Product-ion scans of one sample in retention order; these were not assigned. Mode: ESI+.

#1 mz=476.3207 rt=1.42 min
strong (>30%): 74.098 431.174 476.324
weak (<5%): 100.112 310.150 319.051 375.113 393.198 403.230 416.202 458.358 459.262 459.291

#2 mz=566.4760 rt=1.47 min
strong (>30%): 507.249 549.282 566.475
medium (5-30%): 100.112 119.085 133.065 235.146 297.133 325.127 397.207 415.211 431.349 449.342 467.387 503.397 506.318 508.328 513.412 531.425 531.447 548.449
weak (<5%): 120.090 129.054 146.982 184.073 279.124 295.117 325.139 371.227 383.268 429.174 429.192 507.328 521.418 549.217 549.426

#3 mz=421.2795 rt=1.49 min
strong (>30%): 129.018 139.003 157.014 185.081 186.084 260.158 330.165 362.227 404.237
medium (5-30%): 111.009 130.022 140.006 158.017 213.076 214.080 217.035 218.038 259.155 269.138 270.143 273.098 274.101 329.162 361.223
weak (<5%): 112.012 288.152 403.235

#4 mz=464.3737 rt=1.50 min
strong (>30%): 223.168 411.326 429.336 447.168 447.345 464.370
medium (5-30%): 149.096 163.147 167.106 187.147 205.158 387.328 391.112 393.318 401.338
weak (<5%): 59.062 93.070 107.086 119.084 121.101 131.086 135.080 145.099 153.090 161.132 223.050 249.181 253.188 279.235 313.215 319.266 323.233 335.221 365.213 383.327 447.100

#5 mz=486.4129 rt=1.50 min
strong (>30%): 415.354 433.368 469.388
medium (5-30%): 291.231 367.357 391.357 397.347 405.373 451.380 486.414
weak (<5%): 88.112 100.112 263.237 309.246 349.347 409.368

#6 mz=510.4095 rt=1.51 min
strong (>30%): 457.366 475.379 493.389 510.409
medium (5-30%): 100.114 223.170 235.147 251.203 279.233 331.144 331.268 357.279 359.290 379.287 415.359 421.345 425.204 429.361 429.375 433.371 439.358 447.382 459.250 469.142 502.350
weak (<5%): 133.103 147.115 184.078 205.157 305.246 347.293 391.342 393.310 405.367 457.328 493.224

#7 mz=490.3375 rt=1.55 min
strong (>30%): 88.077 88.113
medium (5-30%): 445.189
weak (<5%): 100.113 251.200 403.229 437.344 473.356

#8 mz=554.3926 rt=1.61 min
strong (>30%): 496.339
medium (5-30%): 184.073 478.328 554.393
weak (<5%): 104.108

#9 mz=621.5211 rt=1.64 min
strong (>30%): 522.357
medium (5-30%): 184.072 367.193 504.341 505.272 561.308 561.383
weak (<5%): 88.116 100.112 101.116 104.113 282.032 446.204 558.466 563.413

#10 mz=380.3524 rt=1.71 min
strong (>30%): 195.123 363.312
medium (5-30%): 89.061 133.086 177.112
weak (<5%): 151.097

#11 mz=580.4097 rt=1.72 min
strong (>30%): 522.357
medium (5-30%): 184.073 504.345 580.408

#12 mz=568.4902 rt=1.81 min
strong (>30%): 184.073 510.357
medium (5-30%): 100.113 568.492
weak (<5%): 492.345 508.329 509.259

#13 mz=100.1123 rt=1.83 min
strong (>30%): 55.058 83.088 100.115
weak (<5%): 53.042

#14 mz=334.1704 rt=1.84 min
strong (>30%): 334.171
medium (5-30%): 281.245
weak (<5%): 54.943 59.071 91.057 92.057 119.091 125.946 129.069 137.134 138.996 147.116 149.989 161.137 164.002 179.145 179.179 194.020 216.032 229.085 234.040 237.059 245.216 245.231 249.071 249.162 251.131 263.232 299.263 317.270 332.155

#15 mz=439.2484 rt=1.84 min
strong (>30%): 319.195
medium (5-30%): 379.215 439.247
weak (<5%): 135.080 263.127

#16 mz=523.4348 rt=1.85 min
strong (>30%): 184.073 185.076 505.348
medium (5-30%): 59.063 104.107 105.110 124.999 340.293
weak (<5%): 86.098 446.278 505.426 521.702

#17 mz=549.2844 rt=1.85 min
strong (>30%): 549.287
medium (5-30%): 59.063 184.071 437.193 532.278
weak (<5%): 104.104 119.085 120.089 133.063 243.097 263.130 297.132 307.113 319.200 397.192 398.203 412.182 435.165 489.254 489.315 490.241 491.239 493.205 531.361 531.382 547.574

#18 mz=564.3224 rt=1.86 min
strong (>30%): 235.148 564.323
medium (5-30%): 100.112 223.149 237.165 313.137 331.145 339.251 340.254 465.220
weak (<5%): 83.088 119.084 131.084 133.064 197.072 216.174 220.124 225.071 279.129 281.107 283.186 284.189 299.121 413.198 529.421 546.427 547.266 547.284 547.441

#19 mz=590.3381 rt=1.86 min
strong (>30%): 435.171 590.335
medium (5-30%): 100.113 183.043 229.003 379.106 491.234 532.337
weak (<5%): 59.064 165.031 184.073 417.159 573.450

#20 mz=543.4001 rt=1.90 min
strong (>30%): 543.398
medium (5-30%): 487.163
weak (<5%): 280.991 325.204 428.255 436.772 444.263 472.415 477.204 483.197 484.250 507.421 507.447 525.396 525.446

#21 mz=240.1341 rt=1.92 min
strong (>30%): 85.043 127.088 240.138
medium (5-30%): 128.048 139.096 195.124 198.088 198.124 223.116
weak (<5%): 73.029 84.083 85.087 94.027 96.082 109.045 138.060 139.086 149.026 155.115 156.048 156.074 158.014 180.977 181.096 205.100 223.153

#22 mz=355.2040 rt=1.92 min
strong (>30%): 355.205
medium (5-30%): 159.020 215.086
weak (<5%): 55.059 57.075 59.062 74.094 84.082 84.085 85.066 95.089 99.083 100.111 101.112 128.046 129.030 147.112 176.139 185.092 205.125 212.077 212.094 229.039 254.121 255.132 256.166 269.122 272.134 295.161 313.140

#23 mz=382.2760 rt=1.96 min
strong (>30%): 100.113 382.277
medium (5-30%): 59.064 83.084 88.114 261.964 322.188 347.209 365.290
weak (<5%): 55.056 88.073 88.107 101.059 102.131 127.087 133.066 161.133 203.140 213.123 256.123 299.168 347.307 365.319

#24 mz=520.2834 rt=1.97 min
strong (>30%): 447.192 503.254
medium (5-30%): 184.074 313.121 520.285
weak (<5%): 100.113 171.115 227.047 257.057 283.109 369.189 433.150

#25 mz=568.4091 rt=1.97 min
strong (>30%): 510.356
medium (5-30%): 184.073 492.345 568.410
weak (<5%): 104.108

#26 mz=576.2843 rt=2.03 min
strong (>30%): 119.086 531.276
medium (5-30%): 88.114 133.065 263.129 307.117 397.202 411.183 433.155
weak (<5%): 88.077 235.149

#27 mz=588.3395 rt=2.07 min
strong (>30%): 100.113 433.155
medium (5-30%): 377.092 532.261
weak (<5%): 83.087 244.995 321.030 489.217

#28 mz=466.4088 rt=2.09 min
strong (>30%): 466.410
medium (5-30%): 239.149 403.358 413.343 431.354 449.366
weak (<5%): 88.114 89.063 133.086 157.103 171.114 173.132 177.108 189.159 213.163 215.181 221.152 255.229 279.234 291.234 301.247 307.265 319.225 319.262 333.285 367.216 371.325 385.345 387.329 387.346 389.344 395.320 395.333 421.349

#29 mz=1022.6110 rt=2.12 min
strong (>30%): 492.345
medium (5-30%): 433.156 534.276 1022.611

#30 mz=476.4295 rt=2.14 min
strong (>30%): 296.198 476.433
medium (5-30%): 100.113 295.197 355.218 356.220
weak (<5%): 83.087 195.123 355.250 356.257 377.330 416.243 416.278 459.276

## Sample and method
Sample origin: Homo sapiens
Sample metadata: treatment: peak exercise; material: plasma; clinical group: scleroderma, high risk, borderline pulmonary pressures; method: reversed-phase LC-MS, positive mode, QTOF
Title: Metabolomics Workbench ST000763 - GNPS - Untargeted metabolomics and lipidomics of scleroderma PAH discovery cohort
